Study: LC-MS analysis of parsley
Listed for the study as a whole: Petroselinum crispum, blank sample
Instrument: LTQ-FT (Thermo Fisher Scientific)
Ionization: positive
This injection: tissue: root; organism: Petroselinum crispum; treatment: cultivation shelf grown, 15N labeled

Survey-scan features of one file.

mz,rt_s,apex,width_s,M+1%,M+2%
745.2163,2475,4.7e4,21,-,-
197.0806,2475,4.0e4,26,-,-
391.1956,2475,1.6e4,20,-,-
438.0965,2475,1.5e4,15,-,-
763.2390,2475,1.3e4,18,-,-
408.2214,2475,1.3e4,15,-,-
391.1362,2479,9.8e4,26,19,-
363.1797,2479,9.5e4,20,-,-
542.2587,2479,7.1e4,15,-,-
543.2574,2479,6.7e4,20,27,-
345.1695,2479,5.9e4,20,-,-
525.2327,2479,5.3e4,20,-,-
327.1588,2479,3.7e4,20,-,-
729.2200,2479,3.7e4,18,29,-
562.9522,2479,2.1e4,64,-,-
485.2713,2479,2.0e4,16,-,-
521.1804,2479,1.9e4,27,-,-
505.2049,2479,1.7e4,15,-,-
395.0935,2479,1.7e4,20,-,-
967.4279,2479,1.6e4,48,-,-
959.6821,2479,1.4e4,88,-,-
487.2928,2483,7.5e4,14,-,-
787.2634,2483,3.8e4,24,33,-
635.1821,2483,2.8e4,28,-,-
653.2071,2483,2.7e4,24,-,-
611.1668,2483,2.5e4,20,-,-
397.1294,2483,2.2e4,14,-,-
467.2494,2483,1.9e4,16,-,-
337.1048,2483,1.8e4,31,-,-
1124.1278,2483,1.3e4,24,-,-
1127.6275,2483,1.1e4,31,-,-
463.1595,2488,1.4e5,23,28,-
503.1524,2488,5.7e4,31,24,-
463.2161,2488,4.2e4,13,-,-
425.0910,2488,2.8e4,34,-,-
324.1078,2488,2.6e4,23,-,-
481.2420,2488,2.3e4,13,-,-
645.1156,2488,1.4e4,23,-,-
295.1027,2488,1.3e4,20,-,-
301.1066,2492,7.4e4,20,16,-
509.1971,2492,6.8e4,20,-,-
508.2018,2492,6.1e4,20,-,-
526.2271,2492,4.6e4,27,32,-
978.3596,2492,4.1e4,16,-,-
519.1251,2492,4.0e4,23,-,-
319.1169,2492,3.7e4,20,-,-
265.0704,2492,3.3e4,16,-,-
283.0812,2492,3.1e4,27,-,-
585.2336,2492,1.5e4,58,-,-
473.2009,2496,3.9e4,16,-,-
391.2838,2496,2.7e4,718,-,-
355.0645,2496,1.6e4,22,-,-
561.1960,2496,1.4e4,75,-,-
459.1853,2499,4.7e4,21,-,-
513.2295,2499,4.0e4,13,-,-
512.2336,2499,3.6e4,13,-,-
490.2280,2499,2.6e4,19,-,-
495.2061,2499,1.7e4,13,-,-
449.1645,2502,7.8e4,26,26,-
425.1442,2502,3.5e4,17,-,-
467.1906,2502,3.3e4,22,-,-
431.1540,2502,3.2e4,22,-,-
466.1905,2502,2.8e4,21,-,-
363.1650,2502,2.5e4,13,-,-
442.1699,2502,1.7e4,17,-,-
311.1276,2502,1.2e4,25,-,-
801.2593,2505,1.4e5,27,37,13
800.2607,2505,1.0e5,27,-,-
753.3003,2505,1.9e4,13,-,-
345.1296,2505,1.5e4,21,-,-
437.2144,2509,8.2e4,21,20,-
541.1691,2509,2.7e4,21,-,-
607.1853,2509,2.1e4,17,-,-
465.2321,2509,1.7e4,12,-,-
344.1333,2509,1.5e4,21,-,-
1127.6424,2509,1.1e4,52,-,-
564.1944,2509,1.1e4,22,-,-
519.1887,2514,8.1e4,21,28,-
445.1334,2514,7.3e4,45,21,-
401.1802,2514,7.2e4,21,21,-
436.2179,2514,6.5e4,21,-,-
419.1903,2514,2.6e4,17,-,-
361.0910,2514,2.2e4,21,-,-
540.1703,2514,2.1e4,18,-,-
473.1095,2514,1.9e4,21,-,-
608.2211,2514,1.8e4,17,-,-
614.7406,2514,1.6e4,123,-,-
735.2166,2514,1.6e4,23,-,-
560.3226,2514,1.1e4,44,-,-
473.1654,2519,1.5e5,22,19,-
457.1824,2519,3.5e4,18,-,-
551.2128,2519,1.9e4,22,-,-
321.0994,2519,1.5e4,57,-,-
413.1332,2528,9.1e4,22,-,-
669.2275,2528,4.3e4,22,31,-
401.1408,2528,2.8e4,21,-,-
843.2222,2528,2.3e4,26,-,-
585.2387,2532,3.2e4,54,-,-
495.1503,2532,2.8e4,30,-,-
443.1904,2532,2.7e4,21,-,-
547.2411,2532,1.3e4,17,-,-
537.1961,2536,1.4e5,22,27,-
329.1021,2536,1.9e4,25,-,-
481.2415,2536,1.8e4,30,-,-
597.1828,2536,1.2e4,26,-,-
509.2219,2536,1.1e4,17,-,-
499.2513,2536,1.1e4,17,-,-
513.1740,2540,1.3e5,22,24,-
512.1759,2540,1.2e5,22,-,-
573.2300,2540,4.1e4,17,-,-
527.1724,2540,3.4e4,17,-,-
480.2430,2540,2.2e4,22,-,-
523.1806,2545,1.6e5,22,27,-
703.2575,2545,5.0e4,17,-,-
702.2595,2545,4.4e4,22,-,-
507.1826,2545,2.5e4,17,-,-
657.2160,2545,1.8e4,26,-,-
199.9875,2545,1.3e4,26,-,-
485.2725,2549,8.2e4,22,-,-
484.2752,2549,7.3e4,22,-,-
449.2384,2549,7.0e4,22,-,-
549.2529,2549,5.4e4,18,-,-
621.1808,2549,3.0e4,26,-,-
287.1849,2549,2.5e4,17,-,-
513.2542,2549,2.1e4,17,-,-
1124.1228,2549,1.4e4,49,-,-
709.2584,2553,1.1e5,23,36,-
565.1540,2553,7.2e4,18,-,-
545.1859,2553,5.6e4,23,-,-
563.2107,2553,3.8e4,27,-,-
579.2051,2553,2.0e4,41,-,-
357.1330,2553,1.7e4,32,-,-
859.3445,2558,1.0e5,18,-,-
691.2357,2558,4.9e4,24,-,-
553.2167,2558,3.6e4,32,51,50
405.1528,2558,2.6e4,28,-,-
404.1551,2558,2.5e4,23,-,-
1105.7454,2558,1.2e4,49,-,-
713.2443,2558,1.2e4,28,-,-
369.1176,2563,1.0e5,40,16,-
609.2172,2563,6.7e4,19,-,-
415.1778,2563,5.8e4,23,-,-
433.1892,2563,3.7e4,28,-,-
389.1047,2563,2.3e4,20,-,-
613.6916,2563,1.4e4,92,-,-
608.2173,2568,5.4e4,20,-,-
566.2589,2568,4.9e4,24,-,-
614.3164,2568,3.3e4,44,-,-
559.1568,2568,3.2e4,24,-,-
429.1377,2568,2.9e4,24,-,-
291.1014,2568,2.7e4,18,-,-
967.4203,2568,2.3e4,51,-,-
833.2780,2568,2.3e4,24,-,-
962.2484,2568,2.0e4,73,-,-
1124.1007,2568,1.7e4,39,-,-
1058.4207,2572,1.5e5,18,-,-
861.3386,2572,5.8e4,24,-,-
543.1825,2572,5.3e4,24,-,-
520.1951,2572,4.3e4,28,-,-
582.2568,2572,3.7e4,24,-,-
516.9738,2572,2.7e4,129,-,-
621.1252,2572,2.5e4,18,-,-
518.4643,2572,2.3e4,48,-,-
562.0729,2572,2.1e4,237,-,-
481.1365,2572,1.9e4,25,-,-
321.1042,2572,1.9e4,24,-,-
562.9532,2572,1.7e4,140,-,-
677.0215,2572,1.5e4,249,-,-
563.8343,2572,1.2e4,161,-,-
459.1496,2577,1.4e5,25,-,-
675.1206,2577,4.3e4,25,-,-
577.1915,2577,2.2e4,20,-,-
211.0965,2577,1.9e4,34,-,-
499.1792,2577,1.3e4,15,-,-
643.1839,2582,1.4e5,25,-,-
735.2245,2582,1.1e5,20,-,-
659.1576,2582,7.2e4,25,-,-
359.1115,2582,1.8e4,28,-,-
625.2771,2588,1.1e5,30,26,-
469.1336,2588,3.7e4,20,-,-
549.1597,2588,3.0e4,29,-,-
585.2320,2592,3.0e4,14,-,-
477.1978,2592,2.3e4,24,-,-
584.1959,2592,2.2e4,20,-,-
401.1404,2597,3.5e4,29,-,-
451.0860,2597,2.2e4,18,-,-
517.1699,2602,9.4e4,28,26,-
691.2596,2602,9.2e4,34,40,14
493.2052,2602,2.5e4,18,-,-
467.2492,2602,1.8e4,18,-,-
539.1511,2602,1.4e4,33,-,-
355.1169,2602,1.4e4,26,-,-
851.3107,2606,7.5e4,21,-,-
659.1585,2606,7.1e4,21,-,-
653.2219,2606,3.7e4,18,-,-
593.2223,2606,3.1e4,21,-,-
563.2117,2606,2.9e4,26,-,-
643.1853,2610,1.6e5,21,29,-
459.1493,2610,1.2e5,21,23,-
850.3102,2610,5.2e4,17,-,-
